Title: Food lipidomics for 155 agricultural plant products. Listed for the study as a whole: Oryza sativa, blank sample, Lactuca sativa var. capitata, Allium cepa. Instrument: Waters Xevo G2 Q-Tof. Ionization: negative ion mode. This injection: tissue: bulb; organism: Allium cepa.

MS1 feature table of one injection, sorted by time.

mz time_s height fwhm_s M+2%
102.933 437 2.5e2 2 -
110.037 437 2.9e2 1 -
697.490 437 2.4e2 3 -
137.028 437 2.3e2 2 -
673.485 437 2.2e2 3 -
696.470 437 3.4e2 1 -
533.526 437 2.2e2 2 -
255.819 437 2.8e2 5 -
693.447 438 5.4e2 2 -
1447.960 438 3.8e2 4 -
1186.814 438 3.7e2 5 -
1448.991 438 2.9e2 3 -
1156.853 438 2.2e2 5 -
199.805 438 3.4e2 5 -
1189.783 438 3.2e2 2 -
872.637 438 2.1e2 7 -
534.536 439 2.7e2 2 -
282.915 439 2.4e2 2 -
1187.826 439 2.4e2 4 -
432.626 439 1.8e2 2 -
148.047 439 3.0e2 2 -
142.882 439 3.6e2 5 -
1450.974 439 2.0e2 4 -
533.529 440 4.9e2 1 -
134.895 440 3.7e2 2 -
144.879 440 3.3e2 3 -
1077.869 440 2.0e2 2 -
231.931 440 2.3e2 4 -
127.050 440 3.9e2 1 -
1449.947 440 2.6e2 3 -
870.622 440 5.2e2 2 -
124.050 440 2.9e2 2 -
107.023 441 3.6e2 2 -
257.820 441 3.1e2 2 -
134.034 441 1.9e2 3 -
670.443 441 3.7e2 3 -
324.709 441 2.3e2 2 -
101.930 441 1.9e2 2 -
123.056 441 4.4e2 2 -
507.526 441 2.6e2 2 -
